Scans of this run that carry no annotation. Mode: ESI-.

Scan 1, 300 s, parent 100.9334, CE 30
mz;I %
99.9256;0.9
100.9334;100.0
101.0242;0.6

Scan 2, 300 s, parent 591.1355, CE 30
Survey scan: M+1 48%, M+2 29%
mz;I %
200.8585;100.0
201.8588;5.1
257.1656;9.1
289.1551;4.2
422.2431;3.7
591.1420;3.9

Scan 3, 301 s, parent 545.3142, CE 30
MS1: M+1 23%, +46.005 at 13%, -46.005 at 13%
mz;I %
80.9653;0.5
116.9286;0.7
499.1767;0.9
528.2166;0.5
545.3139;100.0

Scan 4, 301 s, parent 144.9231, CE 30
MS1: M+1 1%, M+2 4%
mz;I %
100.9334;100.0

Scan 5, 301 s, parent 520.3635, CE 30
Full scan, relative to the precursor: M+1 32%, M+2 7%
mz;I %
130.0870;6.3
520.3622;100.0

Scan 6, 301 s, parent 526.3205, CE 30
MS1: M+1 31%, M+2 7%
mz;I %
78.9590;20.5
96.9599;25.2
116.9284;61.8
117.9286;29.9
118.9263;3.6
152.9956;100.0
153.9990;22.9
154.9998;21.6
432.3101;14.9
437.2668;6.9
438.2710;18.8
439.2723;43.3
480.3147;53.4
490.2043;13.2

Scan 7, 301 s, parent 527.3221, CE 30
mz;I %
96.9598;100.0

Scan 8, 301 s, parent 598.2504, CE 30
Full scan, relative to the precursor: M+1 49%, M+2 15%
mz;I %
116.9283;100.0

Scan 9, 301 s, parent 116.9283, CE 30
mz;I %
73.0296;0.6
99.9257;1.3
116.9283;100.0

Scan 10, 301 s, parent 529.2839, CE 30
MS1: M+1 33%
mz;I %
96.9599;0.8
529.2804;100.0

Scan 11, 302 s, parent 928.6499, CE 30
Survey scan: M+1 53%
mz;I %
520.3625;100.0
521.3661;7.3

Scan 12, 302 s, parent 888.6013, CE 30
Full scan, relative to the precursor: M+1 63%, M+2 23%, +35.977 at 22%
mz;I %
407.2787;100.0
408.2824;6.4

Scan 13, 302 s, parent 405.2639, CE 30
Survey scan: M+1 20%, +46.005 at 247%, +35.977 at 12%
mz;I %
361.2733;0.9
405.2627;100.0

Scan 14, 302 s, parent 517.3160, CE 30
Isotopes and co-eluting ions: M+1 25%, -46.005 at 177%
mz;I %
116.9286;4.3
359.2217;6.2
471.3106;100.0
472.3155;3.8
517.3087;60.9

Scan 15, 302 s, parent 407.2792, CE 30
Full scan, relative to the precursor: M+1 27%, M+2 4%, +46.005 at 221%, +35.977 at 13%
mz;I %
407.1358;0.7
407.1688;0.6
407.2784;100.0
407.3921;0.6
407.4196;0.8

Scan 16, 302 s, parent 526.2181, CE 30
mz;I %
78.9590;15.2
96.9604;4.9
116.9284;33.6
117.9285;11.3
152.9956;100.0
153.9990;17.9
154.9993;6.7
171.0070;4.0
432.3103;3.8
437.2687;6.8
438.2697;35.1
439.2720;15.3
480.3130;15.9
490.2045;7.8

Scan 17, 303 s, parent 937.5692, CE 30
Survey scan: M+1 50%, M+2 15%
mz;I %
527.2673;5.8
528.2709;8.5
529.2816;100.0
530.2853;5.2

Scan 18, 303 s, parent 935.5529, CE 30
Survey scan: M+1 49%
mz;I %
527.2670;100.0
528.2704;7.2
529.2823;4.5

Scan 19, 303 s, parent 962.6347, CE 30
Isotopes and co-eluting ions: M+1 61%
mz;I %
554.3464;100.0
555.3495;6.8

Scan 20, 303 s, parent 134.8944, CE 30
mz;I %
134.8656;5.0
134.8943;100.0
134.9215;0.8

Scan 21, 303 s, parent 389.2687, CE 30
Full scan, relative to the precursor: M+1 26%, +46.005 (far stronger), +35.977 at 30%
mz;I %
389.1365;0.6
389.2677;100.0
389.4023;0.7

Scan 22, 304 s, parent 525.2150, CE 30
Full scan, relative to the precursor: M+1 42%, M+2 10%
mz;I %
78.9589;14.0
116.9283;22.1
152.9954;100.0
153.9989;4.9
171.0060;4.1
437.2663;31.2
438.2697;18.6

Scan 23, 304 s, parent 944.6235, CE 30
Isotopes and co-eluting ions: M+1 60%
mz;I %
554.3468;100.0
555.3505;6.8

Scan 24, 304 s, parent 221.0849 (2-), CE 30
mz;I %
96.9599;32.1
221.0848;100.0
345.2094;21.5
346.2130;4.2

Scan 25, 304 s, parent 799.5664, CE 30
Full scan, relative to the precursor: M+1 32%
mz;I %
390.2722;4.3
391.2805;4.3
407.2789;100.0
408.2824;73.2
409.2854;32.4

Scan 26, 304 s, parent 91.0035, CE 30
mz;I %
44.9981;100.0

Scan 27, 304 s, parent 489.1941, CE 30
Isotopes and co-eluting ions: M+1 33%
mz;I %
100.9335;1.9
116.9283;7.7
427.1955;1.0
445.2064;1.6
445.3307;1.5
471.1830;5.2
489.1936;100.0

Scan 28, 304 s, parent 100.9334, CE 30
mz;I %
99.9259;1.0
100.9334;100.0
101.0248;0.5

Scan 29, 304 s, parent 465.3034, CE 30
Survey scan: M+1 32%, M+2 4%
mz;I %
96.9599;6.9
465.3038;100.0

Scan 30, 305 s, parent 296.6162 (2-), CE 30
mz;I %
96.9599;3.2
296.6160;100.0
496.2725;3.0
497.2786;0.7

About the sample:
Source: Mus musculus
Mass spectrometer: Thermo Orbitrap Exploris 120
Study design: Young mice were gavaged with sodium fluoride at low or high dose or with saline for 8 weeks to test how fluoride affects the intestinal barrier and gut microbiota. Ileal contents were profiled by untargeted metabolomics to link metabolite changes to barrier and cytoskeleton effects.
Material: ileal contents
Treatment: saline control (gavage)
Time: 8 weeks
Extract: 80% methanol-water
Dose: 0 mg/kg
Strain: C57BL/6J
Study: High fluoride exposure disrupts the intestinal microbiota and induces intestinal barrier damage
